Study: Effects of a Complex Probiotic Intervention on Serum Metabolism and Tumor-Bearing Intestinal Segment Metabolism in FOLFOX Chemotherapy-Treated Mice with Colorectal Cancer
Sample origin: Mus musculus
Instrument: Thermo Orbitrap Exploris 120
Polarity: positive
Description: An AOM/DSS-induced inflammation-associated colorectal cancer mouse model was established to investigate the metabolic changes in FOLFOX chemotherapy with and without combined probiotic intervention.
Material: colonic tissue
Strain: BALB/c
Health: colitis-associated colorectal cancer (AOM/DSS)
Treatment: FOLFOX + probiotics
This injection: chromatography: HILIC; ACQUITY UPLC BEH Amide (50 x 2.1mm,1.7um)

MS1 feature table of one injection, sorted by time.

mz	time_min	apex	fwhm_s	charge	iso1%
77.951	1.73	3.3e6	5	-	-
78.398	1.73	3.1e6	5	-	-
181.028	1.73	2.8e6	28	-	-
739.514	1.73	1.5e6	6	1	55
199.001	1.73	1.2e6	26	-	-
1065.848	1.73	9.4e5	5	2	153
761.633	1.73	7.0e5	7	1	42
175.895	1.73	5.5e5	7	-	-
78.510	1.73	4.3e5	5	-	-
152.057	1.73	4.2e5	4	-	-
1065.339	1.73	4.1e5	3	-	-
371.264	1.73	3.9e5	4	2	58
530.359	1.73	3.7e5	4	-	-
176.018	1.73	3.3e5	4	-	-
733.545	1.73	3.0e5	4	-	-
80.729	1.73	3.0e5	5	-	-
229.154	1.73	2.7e5	4	-	-
158.972	1.73	2.6e5	13	-	-
410.290	1.74	1.0e6	5	1	25
183.061	1.74	1.0e6	28	-	-
142.035	1.74	9.2e5	24	-	-
199.999	1.74	8.3e5	21	-	-
76.618	1.74	7.8e5	5	-	-
300.199	1.74	6.4e5	4	-	-
711.543	1.74	4.9e5	5	1	65
1003.628	1.74	4.7e5	3	1	71
781.549	1.74	4.2e5	7	-	-
727.515	1.74	4.0e5	5	-	-
408.323	1.74	4.0e5	5	-	-
394.197	1.74	3.9e5	3	-	-
687.541	1.74	3.2e5	3	-	-
330.263	1.74	3.0e5	3	-	-
76.730	1.74	2.6e5	5	-	-
494.360	1.75	2.8e6	6	1	25
704.512	1.75	1.5e6	7	-	-
148.042	1.75	1.1e6	5	-	-
566.322	1.75	1.1e6	5	1	35
87.044	1.75	8.5e5	4	-	-
1168.894	1.75	5.9e5	3	-	-
201.087	1.75	5.6e5	7	-	-
685.353	1.75	5.0e5	3	-	-
606.294	1.75	3.9e5	4	-	-
154.168	1.75	3.8e5	3	-	-
590.320	1.75	3.4e5	5	-	-
206.077	1.75	3.1e5	12	-	-
532.375	1.75	2.8e5	5	-	-
492.345	1.76	2.9e6	5	1	30
140.002	1.76	2.4e6	30	-	-
582.294	1.76	1.2e6	5	1	34
147.091	1.76	1.1e6	5	-	-
1166.881	1.76	9.1e5	3	-	-
124.024	1.76	7.3e5	24	-	-
528.342	1.76	5.7e5	5	-	-
158.012	1.76	5.7e5	27	-	-
924.560	1.76	4.8e5	3	-	-
72.081	1.76	4.2e5	10	-	-
192.048	1.76	3.4e5	3	-	-
262.053	1.76	3.3e5	3	-	-
75.061	1.76	3.1e5	5	-	-
510.296	1.76	3.1e5	3	-	-
634.480	1.76	2.7e5	4	-	-
296.127	1.76	2.7e5	6	-	-
178.134	1.77	1.7e6	4	-	-
530.324	1.77	1.2e6	5	1	29
518.300	1.77	9.9e5	6	1	33
504.285	1.77	9.4e5	5	1	31
528.308	1.77	6.5e5	5	-	-
673.528	1.77	6.2e5	5	-	-
1007.645	1.77	5.9e5	3	-	-
104.992	1.77	5.7e5	22	-	-
200.996	1.77	4.9e5	30	-	-
129.066	1.77	4.8e5	11	-	-
347.171	1.77	4.7e5	3	-	-
86.096	1.77	3.6e5	5	-	-
190.032	1.77	3.4e5	5	-	-
112.058	1.77	3.3e5	36	-	-
870.584	1.77	2.9e5	3	-	-
126.102	1.77	2.8e5	28	-	-
309.090	1.78	3.0e6	6	1	18
594.449	1.78	9.4e5	4	1	35
909.545	1.78	8.0e5	5	1	60
342.263	1.78	5.9e5	5	-	-
275.048	1.78	4.5e5	32	-	-
339.140	1.78	4.2e5	3	-	-
661.527	1.78	2.7e5	3	-	-
929.634	1.80	2.2e6	5	1	49
902.571	1.80	2.2e6	3	1	53
627.535	1.80	1.5e6	5	1	55
887.564	1.80	1.3e6	3	1	54
502.327	1.80	1.3e6	5	1	33
831.693	1.80	1.1e6	4	1	44
943.652	1.80	9.5e5	3	1	47
794.371	1.80	9.4e5	4	1	48
925.517	1.80	6.8e5	5	1	49
829.679	1.80	6.6e5	5	1	54
691.405	1.80	5.9e5	3	-	-
376.222	1.80	4.2e5	6	-	-
647.512	1.80	4.1e5	3	-	-
707.434	1.80	3.9e5	3	-	-
546.303	1.80	3.9e5	3	-	-
250.080	1.80	3.7e5	3	-	-
113.071	1.80	3.7e5	23	-	-
100.511	1.80	3.6e5	4	-	-
628.434	1.80	3.2e5	4	-	-
366.263	1.80	3.1e5	6	-	-
543.325	1.80	3.1e5	4	-	-
70.065	1.80	3.0e5	22	-	-
169.061	1.80	3.0e5	32	-	-
384.274	1.80	3.0e5	3	-	-
182.032	1.80	2.7e5	22	-	-
478.329	1.81	3.0e6	5	1	23
604.433	1.81	1.8e6	3	1	30
127.098	1.81	1.2e6	26	-	-
592.433	1.81	1.0e6	3	1	43
996.632	1.81	8.1e5	3	-	-
328.248	1.81	6.4e5	8	-	-
1001.585	1.81	6.2e5	3	1	52
632.401	1.81	5.5e5	3	-	-
602.416	1.81	5.5e5	5	-	-
900.555	1.81	5.3e5	3	-	-
266.053	1.81	4.6e5	3	-	-
276.116	1.81	4.2e5	3	-	-
362.174	1.81	4.2e5	3	-	-
1017.558	1.81	4.1e5	3	-	-
744.589	1.81	3.4e5	7	-	-
625.519	1.81	3.2e5	3	-	-
139.988	1.81	2.7e5	23	-	-
498.288	1.82	2.4e6	5	1	25
538.280	1.82	2.0e6	5	1	30
554.254	1.82	1.7e6	5	1	26
925.604	1.82	1.1e6	3	-	-
566.417	1.82	1.0e6	4	-	-
561.356	1.82	7.8e5	4	-	-
598.386	1.82	7.6e5	5	-	-
401.275	1.82	7.3e5	4	-	-
975.570	1.82	5.3e5	3	-	-
285.098	1.82	3.4e5	7	-	-
619.480	1.82	3.2e5	3	-	-
414.357	1.82	3.1e5	4	-	-
953.588	1.83	2.8e6	4	1	63
876.553	1.83	1.7e6	4	1	55
484.279	1.83	1.2e6	5	1	26
745.586	1.83	1.2e6	5	-	-
747.602	1.83	1.1e6	5	1	39
977.588	1.83	8.9e5	3	-	-
274.183	1.83	7.9e5	3	-	-
564.401	1.83	7.4e5	4	-	-
596.370	1.83	6.6e5	3	-	-
983.644	1.83	5.6e5	6	-	-
276.199	1.83	5.4e5	3	-	-
957.630	1.83	5.2e5	3	-	-
859.531	1.83	4.5e5	3	-	-
128.082	1.83	3.6e5	10	-	-
991.542	1.83	3.5e5	3	-	-
125.082	1.83	3.0e5	7	-	-
362.113	1.84	2.4e6	4	1	24
987.676	1.84	2.0e6	3	1	47
592.469	1.84	1.7e6	4	1	39
450.298	1.84	1.5e6	4	-	-
899.587	1.84	1.3e6	3	-	-
751.462	1.84	1.3e6	4	1	50
834.526	1.84	9.5e5	3	-	-
500.253	1.84	7.7e5	4	-	-
251.102	1.84	4.4e5	3	-	-
588.343	1.84	4.4e5	3	-	-
276.069	1.84	4.2e5	5	-	-
970.614	1.84	3.8e5	3	-	-
315.108	1.84	3.3e5	8	-	-
878.573	1.85	2.6e6	3	1	40
959.644	1.85	2.5e6	3	1	44
985.661	1.85	1.8e6	3	1	59
840.575	1.85	1.8e6	3	1	35
492.367	1.85	1.7e6	5	1	28
1073.749	1.85	1.1e6	3	-	-
810.527	1.85	9.2e5	3	-	-
498.414	1.85	8.3e5	5	-	-
602.350	1.85	7.6e5	3	-	-
1039.662	1.85	6.9e5	5	-	-
749.445	1.85	6.7e5	5	-	-
316.248	1.85	5.5e5	3	-	-
79.953	1.85	3.7e5	3	-	-
885.545	1.85	3.6e5	6	-	-
131.345	1.85	3.1e5	3	-	-
90.283	1.85	2.9e5	3	-	-
436.282	1.86	2.7e6	3	1	17
880.589	1.86	2.7e6	3	1	50
424.282	1.86	2.4e6	3	-	-
717.554	1.86	1.7e6	4	1	47
1071.734	1.86	1.6e6	3	1	50
566.452	1.86	1.4e6	5	-	-
601.519	1.86	5.0e5	3	-	-
558.356	1.86	4.9e5	3	-	-
784.513	1.86	4.8e5	3	-	-
479.295	1.86	3.1e5	3	-	-
353.232	1.87	2.9e6	7	1	31
582.425	1.87	2.6e6	4	1	47
852.558	1.87	2.3e6	3	-	-
472.399	1.87	2.1e6	5	1	25
1069.716	1.87	1.2e6	3	1	47
490.351	1.87	1.1e6	5	-	-
